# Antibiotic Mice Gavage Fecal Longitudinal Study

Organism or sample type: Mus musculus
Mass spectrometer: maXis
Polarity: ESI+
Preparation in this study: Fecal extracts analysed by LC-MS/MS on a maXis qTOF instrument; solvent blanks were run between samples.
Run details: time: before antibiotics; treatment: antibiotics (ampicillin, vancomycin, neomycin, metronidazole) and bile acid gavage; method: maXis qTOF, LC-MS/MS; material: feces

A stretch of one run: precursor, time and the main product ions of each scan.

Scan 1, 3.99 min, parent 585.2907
{"ions": [[108.0432, 79], [120.0836, 194], [122.0570, 82], [126.0548, 80], [138.0539, 137], [166.0500, 999], [167.0530, 47], [167.1071, 49], [175.1176, 52], [181.0974, 50], [182.0864, 42], [200.1393, 55], [210.0778, 61], [233.1626, 49], [251.1399, 72], [263.1346, 53], [295.1631, 196], [296.1715, 63], [324.1583, 50], [541.2573, 57], [558.0111, 46], [585.2845, 145]]}

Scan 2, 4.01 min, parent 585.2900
{"ions": [[138.0543, 96], [166.0494, 999], [167.0517, 46], [251.1360, 67], [279.1365, 60], [295.1654, 184], [296.1683, 58], [585.2870, 161]]}

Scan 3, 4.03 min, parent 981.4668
{"ions": [[229.1542, 82], [369.1800, 60], [374.2444, 41], [387.1902, 52], [405.2018, 54], [452.2512, 46], [464.2519, 43], [482.2635, 117], [489.3024, 48], [500.2724, 90], [518.2840, 100], [536.2971, 102], [567.3155, 198], [568.3199, 83], [597.3251, 304], [598.3314, 135], [615.3370, 120], [616.3404, 50], [633.3459, 296], [634.3503, 128], [651.3582, 999], [652.3597, 387], [653.3636, 79]]}

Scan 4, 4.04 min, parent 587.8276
{"ions": [[129.1010, 42], [147.1121, 150], [166.0498, 143], [187.1431, 999], [188.1452, 151], [215.1382, 248], [216.1429, 47], [228.1323, 41], [229.0929, 69], [260.1977, 66], [263.1384, 57], [295.1624, 47], [329.1757, 49], [373.2806, 48], [457.1997, 44], [504.3241, 59], [585.2927, 105], [586.2979, 45]]}

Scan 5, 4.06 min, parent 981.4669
{"ions": [[229.1549, 83], [369.1806, 62], [374.2430, 52], [387.1913, 54], [405.2020, 58], [423.2083, 58], [452.2510, 64], [464.2516, 40], [482.2644, 147], [483.2658, 44], [489.3038, 73], [500.2742, 146], [501.2831, 40], [518.2858, 96], [536.2936, 85], [567.3182, 233], [568.3179, 86], [597.3272, 388], [598.3331, 121], [615.3382, 133], [616.3396, 55], [633.3464, 319], [634.3499, 97], [651.3590, 999], [652.3618, 368], [653.3662, 88]]}

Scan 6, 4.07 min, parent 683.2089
{"ions": [[116.0751, 60], [175.0638, 41], [213.1228, 80], [213.1535, 47], [229.1169, 69], [229.1500, 48], [231.1332, 120], [267.1036, 58], [295.0943, 105], [297.1042, 43], [333.1379, 43], [353.0977, 999], [354.1027, 338], [367.1968, 48], [680.3637, 50]]}

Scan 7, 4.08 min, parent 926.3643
{"ions": [[207.0583, 50], [213.1608, 56], [263.1362, 67], [271.1666, 57], [312.2017, 58], [337.2544, 69], [462.1381, 50], [462.2657, 999], [463.2690, 270], [464.2635, 57], [465.2858, 47], [478.2626, 108], [479.2624, 54], [480.2744, 928], [481.2822, 169], [482.2802, 155], [496.2704, 54], [497.2627, 50], [498.2146, 61], [498.2864, 654], [499.2903, 176], [500.3029, 87], [520.2594, 64], [596.2534, 114], [651.3500, 54], [652.3563, 47], [922.0070, 54], [923.0299, 54]]}

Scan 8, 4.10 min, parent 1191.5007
{"ions": [[366.1385, 61], [462.2671, 369], [463.2726, 68], [480.2811, 440], [481.2843, 214], [498.1992, 58], [498.2868, 999], [499.2389, 71], [499.2824, 285], [500.3036, 76], [516.3010, 265], [517.2951, 79], [518.2924, 61], [596.2499, 73], [596.3325, 58], [597.2158, 61], [613.2867, 55], [651.3641, 103], [1013.5765, 163], [1014.5918, 184], [1015.5864, 61], [1031.6028, 198], [1032.6052, 142], [1093.5248, 65], [1111.5419, 239], [1112.5585, 170], [1113.5310, 83], [1191.5184, 105]]}

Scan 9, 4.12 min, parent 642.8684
{"ions": [[136.0775, 186], [187.1420, 188], [195.0770, 343], [197.1265, 185], [199.1055, 143], [212.1026, 999], [251.1116, 120], [254.1094, 157], [263.1388, 125], [272.1711, 279], [294.1780, 129], [295.1386, 884], [296.1203, 182], [296.1410, 210], [312.1951, 190], [313.1486, 406], [385.2448, 109], [390.2110, 355], [391.2039, 107], [408.2229, 710], [409.2077, 299], [426.2328, 387], [427.2382, 119], [536.2370, 110], [542.2498, 218], [589.2923, 178], [590.2975, 126], [642.8707, 169]]}

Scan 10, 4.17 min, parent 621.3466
{"ions": [[148.0028, 142], [149.0601, 62], [167.0702, 72], [220.1324, 222], [229.1519, 66], [237.1574, 339], [252.1212, 78], [263.1406, 69], [289.9446, 63], [311.1743, 156], [329.1796, 66], [330.1860, 60], [331.9546, 127], [339.1659, 127], [357.1827, 66], [393.9713, 256], [395.2557, 74], [413.9734, 117], [415.9724, 135], [455.9821, 119], [475.9886, 191], [477.9881, 369], [484.2458, 79], [502.2517, 90], [520.2620, 91], [540.0045, 999], [541.0068, 150], [558.0141, 380]]}

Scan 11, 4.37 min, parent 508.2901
{"ions": [[115.0863, 602], [126.0219, 999], [143.0800, 968], [144.1015, 366], [147.1108, 339], [169.0861, 439], [170.1521, 317], [177.0596, 400], [180.0975, 362], [185.1016, 370], [195.1393, 515], [198.0847, 324], [199.1850, 500], [213.1203, 332], [217.1161, 324], [251.1484, 381], [255.1810, 347], [257.1496, 343], [258.1511, 400], [259.0706, 397], [259.1815, 732], [263.1397, 519], [329.2144, 435], [348.1852, 610], [374.2224, 332], [384.2723, 915], [385.1385, 560], [506.2680, 366]]}

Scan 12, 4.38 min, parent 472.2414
{"ions": [[93.0643, 44], [110.0698, 78], [120.0771, 42], [147.1124, 44], [149.0999, 49], [156.0800, 43], [157.0783, 46], [166.0897, 98], [168.0629, 125], [177.1290, 94], [180.0999, 999], [181.1034, 99], [189.0988, 46], [200.1382, 55], [207.0733, 47], [213.1204, 42], [223.1564, 48], [243.1862, 51], [264.1801, 44], [297.0927, 40], [303.1686, 52], [333.1675, 55], [345.1819, 121], [347.1621, 54], [348.1912, 41], [452.2704, 41], [470.2572, 54]]}

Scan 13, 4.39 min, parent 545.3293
{"ions": [[109.1023, 76], [110.0637, 103], [116.0673, 250], [126.0224, 83], [129.1022, 92], [156.0755, 132], [159.1101, 99], [162.0537, 81], [163.1081, 85], [172.1157, 95], [176.1061, 999], [178.0843, 111], [178.1214, 167], [179.1486, 91], [183.1457, 90], [185.0967, 81], [185.1591, 85], [186.0992, 111], [202.1788, 77], [209.1380, 108], [213.1599, 134], [229.1470, 159], [259.1429, 84], [272.1852, 103], [289.1865, 187], [290.1991, 136], [317.1759, 118], [431.3060, 93]]}

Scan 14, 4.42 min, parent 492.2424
{"ions": [[85.0298, 49], [86.0977, 54], [107.0878, 60], [109.1021, 65], [120.0794, 43], [137.0961, 51], [146.0609, 54], [147.1150, 91], [165.1267, 43], [166.0884, 43], [183.1077, 42], [184.0712, 76], [187.1138, 48], [187.1464, 47], [193.1073, 72], [199.1469, 51], [201.1244, 41], [205.0982, 48], [213.1678, 56], [229.1562, 57], [233.1598, 41], [257.1378, 44], [267.1324, 83], [275.2024, 53], [293.2083, 125], [378.2357, 68], [453.2487, 53], [490.3345, 999]]}

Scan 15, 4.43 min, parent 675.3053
{"ions": [[129.1019, 40], [136.0751, 68], [173.1280, 141], [180.1004, 743], [181.1014, 93], [184.0707, 41], [202.0775, 44], [228.0943, 43], [254.0760, 41], [263.1332, 61], [271.0957, 41], [305.1834, 52], [315.1303, 42], [383.0612, 43], [383.1272, 999], [384.1294, 208], [393.2213, 56], [470.2584, 154], [471.2663, 69]]}

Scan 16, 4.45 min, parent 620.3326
{"ions": [[116.0703, 86], [206.1169, 382], [250.1054, 999], [251.1095, 155], [263.1452, 76], [277.1878, 238], [278.1935, 103], [297.1756, 85], [331.9522, 102], [351.9562, 78], [353.9563, 130], [363.1879, 281], [391.1816, 133], [393.9676, 280], [413.9754, 184], [415.9671, 77], [416.9532, 83], [454.2678, 238], [455.9849, 265], [457.9780, 127], [466.2315, 125], [467.2382, 77], [472.2840, 107], [475.9900, 259], [477.9863, 657], [540.0044, 993], [541.0111, 158], [558.0143, 484]]}

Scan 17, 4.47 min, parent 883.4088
{"ions": [[250.1396, 78], [267.1681, 102], [291.0642, 42], [315.1313, 130], [323.0888, 598], [324.0939, 112], [422.1536, 105], [439.1838, 381], [440.1910, 103], [493.1960, 140], [589.2513, 214], [590.2593, 68], [617.2466, 999], [618.2485, 316], [619.2555, 75], [883.4061, 64]]}

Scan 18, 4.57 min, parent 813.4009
{"ions": [[116.0708, 65], [149.1357, 52], [166.0858, 59], [214.1134, 48], [219.1475, 47], [220.1308, 361], [221.1323, 79], [237.1134, 44], [237.1588, 999], [238.1615, 225], [244.1263, 44], [248.1001, 44], [285.1320, 43], [330.1520, 65], [345.1429, 43], [384.1604, 47], [429.2012, 67], [462.2684, 54], [483.2437, 42], [549.2557, 124], [577.2484, 158], [579.2371, 72], [647.3429, 75], [648.3333, 167], [649.3422, 57], [666.3408, 53], [673.3610, 51], [813.4031, 345]]}

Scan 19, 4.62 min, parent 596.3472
{"ions": [[343.1623, 478], [344.1696, 999], [345.1738, 538], [346.1752, 96], [468.2479, 155], [469.2527, 164], [470.2609, 270], [471.2655, 108], [593.3280, 176], [594.3353, 151]]}

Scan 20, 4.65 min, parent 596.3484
{"ions": [[86.0955, 55], [126.0524, 58], [143.1167, 56], [151.1151, 64], [169.1313, 60], [185.1316, 65], [187.0734, 48], [187.1488, 89], [188.1395, 50], [197.1308, 43], [229.1201, 61], [254.1499, 60], [258.1419, 53], [300.1539, 55], [342.2018, 44], [343.1614, 356], [344.1696, 999], [345.1723, 518], [357.1795, 50], [389.2427, 61], [464.2679, 50], [464.2900, 60], [468.2360, 64], [469.2548, 147], [470.2590, 366], [471.2648, 69], [593.3412, 128], [594.3262, 140]]}

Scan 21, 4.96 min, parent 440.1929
{"ions": [[89.0426, 61], [114.0323, 46], [115.0853, 51], [137.0916, 62], [145.0020, 68], [145.0317, 282], [147.1149, 54], [149.0951, 99], [177.0533, 999], [178.0546, 196], [181.1358, 51], [186.0309, 53], [189.1260, 75], [225.1604, 72], [291.1262, 48], [293.0826, 80], [293.2064, 62], [294.0828, 48], [325.1037, 329], [326.0995, 65], [327.2184, 85], [333.1645, 47], [351.0898, 141], [385.3178, 48], [387.2558, 74], [388.2527, 58], [422.1484, 48], [440.1875, 56]]}

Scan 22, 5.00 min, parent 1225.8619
{"ions": [[355.2605, 94], [373.2706, 329], [374.2754, 83], [391.2811, 241], [392.2829, 67], [409.2917, 135], [817.5775, 999], [818.5809, 532], [819.5842, 151]]}

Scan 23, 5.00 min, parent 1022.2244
{"ions": [[355.2603, 365], [356.2625, 86], [373.2707, 999], [374.2732, 228], [375.2773, 41], [391.2804, 529], [392.2863, 141], [409.2902, 151], [817.5799, 324], [818.5825, 197], [819.5852, 43]]}

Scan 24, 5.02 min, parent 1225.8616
{"ions": [[355.2617, 158], [373.2705, 522], [374.2755, 137], [391.2818, 350], [392.2858, 86], [409.2906, 153], [410.2942, 46], [799.5678, 49], [817.5775, 999], [818.5817, 605], [819.5865, 151]]}

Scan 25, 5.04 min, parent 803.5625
{"ions": [[323.2347, 94], [341.2450, 999], [342.2455, 236], [343.2578, 70], [355.2596, 219], [356.2632, 63], [359.2547, 549], [360.2583, 98], [373.2668, 93], [374.2838, 55], [377.2633, 53]]}

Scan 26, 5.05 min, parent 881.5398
{"ions": [[159.1120, 64], [177.0536, 40], [203.1769, 47], [215.1689, 45], [247.1647, 51], [337.2510, 163], [339.2619, 59], [355.2612, 916], [356.2626, 350], [357.2773, 999], [358.2395, 51], [358.2809, 282], [359.2797, 61], [373.2710, 881], [374.2740, 271], [375.2798, 201], [391.2778, 109], [392.2868, 42]]}

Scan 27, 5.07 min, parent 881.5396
{"ions": [[136.0766, 51], [229.1531, 44], [261.1786, 53], [337.2465, 53], [355.2595, 876], [356.2647, 272], [357.2801, 211], [358.2882, 60], [371.2567, 44], [373.1836, 45], [373.2708, 999], [374.2719, 272], [375.2904, 88], [391.2789, 122], [431.2695, 40], [477.2879, 65]]}

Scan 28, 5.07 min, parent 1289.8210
{"ions": [[355.2619, 130], [356.2639, 97], [373.2707, 999], [374.2751, 311], [375.2805, 68], [391.2838, 219], [392.2815, 118], [431.2719, 75], [432.3132, 44], [783.5656, 53], [784.5845, 40], [817.5701, 86], [818.5898, 53], [882.5469, 40]]}

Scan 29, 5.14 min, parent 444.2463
{"ions": [[120.0809, 43], [122.0600, 109], [138.0908, 999], [139.0926, 44], [140.1075, 106], [207.1472, 161], [208.1519, 40], [235.1410, 94], [251.1728, 336], [252.1764, 53], [279.1676, 49]]}

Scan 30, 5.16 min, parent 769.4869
{"ions": [[95.0843, 53], [109.0997, 57], [137.1316, 65], [173.1281, 64], [195.1344, 70], [209.1515, 133], [223.1687, 41], [243.2110, 48], [279.2294, 999], [280.2318, 167], [337.2528, 53], [355.2601, 231], [356.2620, 55], [373.2742, 155], [374.2724, 53], [391.2814, 41]]}

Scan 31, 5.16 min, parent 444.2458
{"ions": [[107.0848, 44], [120.0801, 68], [122.0590, 178], [138.0898, 999], [139.0949, 111], [140.1033, 158], [207.1477, 192], [251.1729, 377], [444.2431, 60]]}

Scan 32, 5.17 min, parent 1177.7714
{"ions": [[279.2287, 999], [280.2333, 179], [355.2588, 42], [373.2694, 162], [374.2757, 66], [391.2819, 193], [392.2839, 82]]}

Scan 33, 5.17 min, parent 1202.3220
{"ions": [[279.2300, 999], [280.2285, 107], [301.2110, 102], [319.2301, 58], [373.2693, 413], [374.2751, 119], [383.0923, 55], [383.1837, 107], [384.1841, 64], [385.1933, 49], [389.2656, 59], [391.2805, 758], [392.2818, 198], [407.2723, 62], [688.5333, 41], [769.4899, 278], [770.4867, 45], [771.4980, 81], [772.5057, 47], [791.4692, 55], [817.5701, 724], [818.5788, 383], [819.5765, 70], [839.5518, 92]]}

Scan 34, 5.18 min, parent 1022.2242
{"ions": [[355.2611, 88], [373.2705, 481], [374.2735, 111], [391.2814, 999], [392.2852, 261], [817.5763, 522], [818.5803, 302], [819.5848, 84]]}

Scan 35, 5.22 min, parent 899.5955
{"ions": [[255.1677, 56], [373.2701, 44], [391.2844, 71], [392.3077, 41], [395.2874, 106], [415.2538, 41], [429.3093, 56], [431.2742, 45], [455.2880, 103], [473.3061, 380], [474.2986, 88], [489.2429, 43], [489.3070, 56], [491.2546, 82], [491.3097, 999], [492.3120, 309], [493.2991, 74]]}

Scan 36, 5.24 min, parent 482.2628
{"ions": [[86.0951, 115], [119.0726, 67], [120.0841, 98], [132.0815, 85], [147.1220, 85], [158.0947, 404], [159.0968, 69], [160.0766, 183], [160.1102, 120], [161.1359, 56], [169.1021, 95], [169.1313, 218], [173.1339, 55], [176.0704, 57], [176.1064, 999], [177.1077, 129], [188.1416, 475], [189.1480, 85], [203.1162, 98], [245.1634, 262], [279.1708, 100], [289.1860, 430], [290.2012, 112], [317.1710, 98], [318.1818, 68], [335.1871, 254], [336.1793, 64], [353.1954, 121]]}

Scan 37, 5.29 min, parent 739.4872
{"ions": [[103.0533, 59], [121.0909, 66], [129.0972, 50], [177.0585, 120], [189.1030, 67], [189.1242, 52], [223.1472, 69], [245.1895, 65], [255.1741, 66], [265.1097, 67], [269.1196, 67], [280.1589, 73], [344.2543, 239], [346.2059, 74], [348.1891, 50], [357.0622, 82], [361.1020, 83], [361.2834, 835], [362.2932, 193], [363.2770, 56], [379.2385, 111], [379.2959, 999], [380.2979, 229], [405.1675, 82], [447.2593, 58], [449.0463, 52], [556.2715, 55], [579.3192, 54]]}

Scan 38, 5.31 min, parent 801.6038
{"ions": [[177.0540, 50], [344.2554, 48], [345.2590, 53], [361.2813, 654], [362.2884, 176], [365.3088, 75], [379.2926, 999], [380.2974, 244], [405.3130, 42]]}

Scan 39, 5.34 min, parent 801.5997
{"ions": [[120.0782, 95], [177.0587, 53], [203.1140, 49], [219.1553, 46], [263.1404, 46], [270.0877, 57], [287.1311, 47], [294.2058, 55], [313.1717, 57], [361.2806, 478], [362.2802, 119], [363.2766, 77], [365.3121, 49], [366.3466, 52], [371.2507, 55], [372.2659, 53], [373.2699, 80], [379.2923, 999], [380.2863, 307], [383.3219, 55], [401.2717, 47], [406.2144, 54], [413.1663, 82], [442.1992, 54], [448.1043, 47], [488.3257, 50], [509.2922, 59], [768.4054, 53]]}

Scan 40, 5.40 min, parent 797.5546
{"ions": [[126.0191, 68], [175.0360, 52], [175.1094, 43], [211.0862, 41], [335.2191, 50], [337.2389, 88], [353.2454, 158], [355.2593, 999], [356.2671, 180], [357.2476, 65], [361.2834, 65], [367.1148, 68], [371.2539, 227], [373.2128, 42], [373.2714, 530], [374.2779, 164], [384.2441, 66], [388.2481, 74], [389.2655, 189], [390.2607, 40], [455.2639, 41]]}

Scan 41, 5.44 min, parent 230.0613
{"ions": [[97.0543, 53], [102.0456, 79], [115.0513, 168], [116.0608, 110], [127.0524, 240], [128.0611, 999], [129.0628, 148], [131.0477, 51], [141.0476, 50], [144.0534, 57], [145.0632, 400], [146.0209, 114], [146.0711, 66], [155.0604, 156], [160.0330, 88], [161.0431, 179], [171.0247, 158], [171.0708, 53], [173.0193, 49], [180.0785, 66], [186.0327, 144], [187.0119, 54], [189.0360, 148], [196.0753, 75], [197.0844, 60], [214.0336, 92], [215.0378, 453], [217.0295, 83]]}

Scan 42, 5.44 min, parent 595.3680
{"ions": [[128.0658, 65], [146.0611, 77], [159.0979, 77], [161.0893, 73], [162.0554, 195], [177.0493, 82], [180.0998, 676], [181.1043, 94], [182.1126, 74], [187.0843, 74], [188.0702, 631], [205.0925, 558], [210.0898, 287], [211.1285, 73], [217.1151, 77], [229.1566, 77], [238.0842, 999], [239.0820, 92], [243.1412, 107], [256.0897, 77], [290.2124, 80], [295.1804, 104], [295.2196, 80], [301.1091, 76], [323.1674, 193], [343.1652, 95], [469.2516, 68], [559.3470, 83]]}

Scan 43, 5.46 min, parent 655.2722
{"ions": [[86.0983, 46], [137.0592, 82], [157.0605, 46], [163.0718, 103], [175.1467, 44], [177.0541, 73], [191.0008, 44], [207.1302, 53], [219.0543, 44], [228.0607, 53], [267.1017, 56], [277.0500, 45], [279.2345, 63], [318.1356, 59], [322.1440, 54], [325.1851, 49], [330.1889, 48], [342.1086, 54], [353.2386, 47], [369.2582, 55], [423.1826, 46], [489.1005, 48], [540.3715, 44], [555.1678, 44], [655.2726, 999]]}

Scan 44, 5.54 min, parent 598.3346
{"ions": [[84.0406, 80], [86.0982, 88], [137.1465, 63], [142.0128, 77], [146.0584, 531], [162.0543, 999], [163.0569, 92], [179.0954, 69], [180.1002, 969], [181.1038, 384], [182.1081, 150], [190.0478, 393], [205.1024, 73], [208.0571, 620], [211.1427, 66], [225.0914, 61], [270.1776, 66], [285.1290, 72], [304.1708, 100], [305.1714, 141], [337.2461, 80], [343.1620, 108], [345.1747, 128], [355.2239, 102], [355.2516, 114], [356.2336, 64], [377.2382, 61], [470.2597, 91]]}

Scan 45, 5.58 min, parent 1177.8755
{"ions": [[357.2763, 999], [358.2809, 225], [375.2870, 183], [376.2951, 63], [785.5836, 70], [786.6067, 44]]}

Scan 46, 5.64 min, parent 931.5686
{"ions": [[208.0570, 86], [313.1520, 273], [314.1549, 87], [315.1650, 100], [325.1473, 177], [615.2021, 49], [615.3132, 999], [616.3124, 436], [617.2439, 51], [617.3280, 762], [618.3264, 228], [619.3380, 143]]}

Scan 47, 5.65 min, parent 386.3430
{"ions": [[73.0834, 53], [81.0675, 56], [91.0530, 97], [93.0681, 90], [95.0879, 100], [98.0667, 51], [105.0670, 94], [109.0998, 196], [121.0989, 139], [133.1028, 99], [135.1155, 50], [136.0607, 47], [151.1423, 69], [159.1116, 47], [161.1265, 49], [164.1512, 53], [173.1326, 69], [203.1039, 59], [229.1054, 67], [229.1970, 54], [239.1789, 65], [332.2941, 122], [350.3013, 999], [351.2254, 51], [351.3040, 220], [367.3328, 279], [368.3282, 108], [373.9789, 81]]}

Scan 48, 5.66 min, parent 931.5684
{"ions": [[120.0645, 52], [177.0521, 114], [190.0470, 73], [208.0600, 224], [281.1316, 51], [295.0921, 51], [313.1479, 261], [315.1752, 106], [317.2721, 54], [325.1519, 225], [327.1542, 86], [353.2477, 64], [357.2691, 58], [413.3042, 68], [429.2026, 56], [443.2809, 149], [580.3240, 62], [581.3141, 72], [593.1898, 54], [598.3359, 97], [615.3123, 999], [616.3181, 289], [617.2306, 52], [617.3279, 683], [618.2885, 147], [618.3328, 328], [619.3365, 121], [620.3156, 93]]}

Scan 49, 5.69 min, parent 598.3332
{"ions": [[162.0540, 999], [163.0576, 118], [180.1015, 231], [190.0494, 480], [191.0522, 62], [208.0578, 487], [209.0641, 53], [355.2618, 46]]}

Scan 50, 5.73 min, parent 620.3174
{"ions": [[211.1241, 51], [230.0408, 690], [231.0441, 208], [245.9354, 60], [247.9314, 85], [289.9438, 85], [291.9333, 82], [308.2266, 50], [331.9543, 219], [333.9497, 91], [351.9495, 140], [353.9494, 92], [393.9671, 188], [413.9680, 154], [415.9639, 158], [416.9485, 52], [455.9883, 232], [456.9951, 60], [457.9807, 82], [475.9867, 245], [477.9822, 450], [478.9742, 51], [478.9977, 61], [540.0014, 999], [541.0018, 123], [558.0173, 347], [602.0198, 82], [620.3157, 230]]}

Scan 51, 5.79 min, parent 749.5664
{"ions": [[91.8928, 53], [120.0853, 54], [147.0409, 73], [161.0934, 60], [161.1261, 57], [167.0698, 53], [173.0960, 56], [181.1246, 120], [215.1624, 75], [223.1650, 110], [243.2065, 89], [261.1971, 104], [277.2249, 53], [293.2462, 145], [305.1389, 66], [339.2645, 94], [355.2622, 72], [357.2064, 78], [357.2364, 122], [357.2765, 999], [358.2814, 310], [359.2168, 67], [360.1632, 66], [375.2892, 92], [437.1581, 58], [437.1948, 58], [439.2840, 59], [443.2811, 118]]}
